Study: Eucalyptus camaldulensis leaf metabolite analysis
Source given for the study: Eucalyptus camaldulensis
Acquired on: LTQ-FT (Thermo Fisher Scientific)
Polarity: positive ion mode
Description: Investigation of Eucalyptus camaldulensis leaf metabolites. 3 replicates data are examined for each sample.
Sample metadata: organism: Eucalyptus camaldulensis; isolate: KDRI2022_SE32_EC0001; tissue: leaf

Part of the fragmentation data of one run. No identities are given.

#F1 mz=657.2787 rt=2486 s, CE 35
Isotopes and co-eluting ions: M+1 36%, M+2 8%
275.135(4%)
346.275(3%)
363.262(39%)
407.153(100%)
613.294(3%)

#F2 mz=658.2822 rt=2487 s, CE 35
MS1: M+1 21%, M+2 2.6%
275.177(4%)
276.241(3%)
347.260(3%)
363.268(30%)
364.336(41%)
407.125(67%)
408.142(100%)
614.193(8%)

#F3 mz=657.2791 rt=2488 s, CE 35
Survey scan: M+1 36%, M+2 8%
275.163(4%)
346.190(3%)
363.236(39%)
407.135(100%)
613.271(3%)

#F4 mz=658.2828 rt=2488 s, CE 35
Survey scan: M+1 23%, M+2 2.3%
275.150(4%)
276.129(3%)
347.323(3%)
363.245(31%)
364.232(42%)
407.156(66%)
408.162(100%)
614.380(6%)

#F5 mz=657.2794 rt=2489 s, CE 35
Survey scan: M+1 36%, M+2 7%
275.225(4%)
346.292(3%)
363.243(40%)
407.141(100%)
613.248(3%)

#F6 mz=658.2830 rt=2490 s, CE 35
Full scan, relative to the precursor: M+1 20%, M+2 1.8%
275.070(5%)
276.112(4%)
347.217(2%)
363.264(32%)
364.324(42%)
407.152(68%)
408.202(100%)
614.288(9%)

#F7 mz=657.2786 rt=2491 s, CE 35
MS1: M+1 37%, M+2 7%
275.112(4%)
346.218(2%)
363.246(41%)
407.133(100%)
613.298(3%)

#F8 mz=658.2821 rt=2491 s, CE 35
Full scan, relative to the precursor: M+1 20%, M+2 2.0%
275.103(5%)
276.216(3%)
346.233(2%)
347.320(3%)
363.220(32%)
364.302(43%)
407.109(69%)
408.105(100%)
614.281(7%)

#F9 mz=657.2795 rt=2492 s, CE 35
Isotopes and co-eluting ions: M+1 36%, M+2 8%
275.139(4%)
346.324(3%)
363.255(41%)
407.141(100%)
613.334(3%)

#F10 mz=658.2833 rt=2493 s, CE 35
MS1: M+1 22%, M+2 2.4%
275.225(5%)
276.163(3%)
346.237(2%)
347.306(4%)
363.253(32%)
364.312(45%)
407.143(69%)
408.158(100%)
614.293(8%)

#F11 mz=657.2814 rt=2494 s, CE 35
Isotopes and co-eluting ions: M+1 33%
275.156(4%)
346.252(2%)
363.270(38%)
407.132(100%)
613.229(2%)

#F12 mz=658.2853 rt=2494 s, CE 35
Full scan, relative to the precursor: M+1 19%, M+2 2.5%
275.147(4%)
276.234(3%)
347.317(2%)
363.207(31%)
364.231(41%)
407.138(67%)
408.126(100%)
614.327(8%)

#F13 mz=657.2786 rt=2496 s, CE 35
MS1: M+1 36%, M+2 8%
275.226(4%)
346.224(3%)
363.226(40%)
407.131(100%)
613.293(2%)

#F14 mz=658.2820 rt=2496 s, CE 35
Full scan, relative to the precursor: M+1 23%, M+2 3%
275.130(5%)
276.262(3%)
346.153(2%)
347.266(4%)
363.259(36%)
364.238(44%)
407.155(68%)
408.143(100%)
614.271(13%)

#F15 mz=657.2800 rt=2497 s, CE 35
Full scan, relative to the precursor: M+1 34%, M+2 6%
275.138(4%)
346.216(2%)
363.234(40%)
407.122(100%)
613.374(3%)

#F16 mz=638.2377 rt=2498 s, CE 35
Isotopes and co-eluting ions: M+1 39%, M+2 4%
259.081(2%)
288.164(10%)
316.313(4%)
344.243(62%)
388.102(100%)
594.278(4%)

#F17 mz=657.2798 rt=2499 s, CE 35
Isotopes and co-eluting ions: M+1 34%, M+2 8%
275.128(5%)
346.180(3%)
363.240(39%)
407.120(100%)
613.361(3%)

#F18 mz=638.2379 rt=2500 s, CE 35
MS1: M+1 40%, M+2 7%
259.120(3%)
288.140(10%)
316.293(3%)
344.207(61%)
388.117(100%)
594.332(4%)

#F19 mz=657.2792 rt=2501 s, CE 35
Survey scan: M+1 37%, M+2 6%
275.096(4%)
346.209(3%)
363.249(39%)
407.138(100%)
613.350(3%)

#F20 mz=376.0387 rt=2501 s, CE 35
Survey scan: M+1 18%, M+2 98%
307.959(100%)

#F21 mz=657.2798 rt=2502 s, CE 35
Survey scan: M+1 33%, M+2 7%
275.161(4%)
346.195(2%)
363.228(42%)
407.128(100%)
613.271(3%)

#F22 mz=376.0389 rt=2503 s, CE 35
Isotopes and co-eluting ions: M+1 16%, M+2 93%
307.982(100%)

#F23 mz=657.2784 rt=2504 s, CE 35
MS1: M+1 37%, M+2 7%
275.239(4%)
346.234(3%)
363.249(40%)
407.123(100%)
613.262(3%)

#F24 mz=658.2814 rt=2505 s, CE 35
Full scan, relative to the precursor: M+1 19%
275.198(4%)
276.166(3%)
346.117(2%)
347.198(2%)
363.263(32%)
364.264(41%)
407.142(63%)
408.128(100%)
614.233(11%)

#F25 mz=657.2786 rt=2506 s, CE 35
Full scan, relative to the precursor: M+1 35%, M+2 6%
275.204(4%)
346.259(3%)
363.261(41%)
407.157(100%)
613.381(2%)

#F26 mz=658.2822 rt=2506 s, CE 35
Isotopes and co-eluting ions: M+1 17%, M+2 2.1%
275.145(6%)
276.210(3%)
346.199(3%)
347.189(3%)
363.253(32%)
364.322(41%)
407.136(68%)
408.230(100%)
614.339(10%)

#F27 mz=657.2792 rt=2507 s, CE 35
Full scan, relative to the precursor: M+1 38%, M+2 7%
275.144(4%)
346.222(3%)
363.222(39%)
407.106(100%)
613.337(3%)

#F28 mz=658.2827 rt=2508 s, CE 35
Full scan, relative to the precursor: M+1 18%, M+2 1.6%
275.182(6%)
276.239(4%)
347.229(3%)
363.242(32%)
364.262(46%)
407.145(67%)
408.146(100%)
614.359(11%)

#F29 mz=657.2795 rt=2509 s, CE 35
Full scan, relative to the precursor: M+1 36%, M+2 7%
275.209(4%)
346.198(3%)
363.229(40%)
407.132(100%)
613.332(3%)

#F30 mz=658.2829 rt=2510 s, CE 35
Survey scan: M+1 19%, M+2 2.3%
275.149(4%)
276.203(3%)
346.152(2%)
347.263(3%)
363.221(32%)
364.235(42%)
407.146(64%)
408.140(100%)
614.470(5%)

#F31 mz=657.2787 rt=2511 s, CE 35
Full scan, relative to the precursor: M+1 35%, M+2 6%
275.250(4%)
346.202(3%)
363.241(40%)
407.124(100%)
613.275(3%)

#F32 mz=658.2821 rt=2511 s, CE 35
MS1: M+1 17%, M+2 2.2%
275.214(4%)
276.228(3%)
346.187(3%)
347.305(3%)
363.244(31%)
364.304(44%)
407.152(68%)
408.145(100%)
614.307(8%)

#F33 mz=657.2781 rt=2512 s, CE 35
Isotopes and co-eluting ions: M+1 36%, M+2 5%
275.111(4%)
346.319(3%)
363.208(40%)
407.127(100%)
613.273(3%)

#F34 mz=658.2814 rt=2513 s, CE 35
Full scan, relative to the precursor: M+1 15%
275.166(4%)
276.209(3%)
346.190(2%)
347.212(3%)
363.235(29%)
364.250(39%)
407.148(68%)
408.158(100%)
614.223(7%)

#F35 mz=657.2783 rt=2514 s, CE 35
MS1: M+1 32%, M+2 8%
275.246(4%)
346.169(3%)
363.277(39%)
407.105(100%)
613.334(3%)

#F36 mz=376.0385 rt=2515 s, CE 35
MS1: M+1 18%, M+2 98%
307.945(100%)

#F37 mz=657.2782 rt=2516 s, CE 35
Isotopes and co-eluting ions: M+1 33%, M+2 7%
275.186(4%)
346.270(2%)
363.220(36%)
407.129(100%)
613.270(3%)

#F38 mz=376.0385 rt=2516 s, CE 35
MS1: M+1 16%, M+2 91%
307.959(100%)

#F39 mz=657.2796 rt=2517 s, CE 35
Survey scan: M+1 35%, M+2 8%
275.135(4%)
346.291(2%)
363.241(36%)
407.131(100%)
613.359(3%)

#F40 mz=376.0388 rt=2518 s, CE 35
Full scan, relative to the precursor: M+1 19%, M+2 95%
307.969(100%)
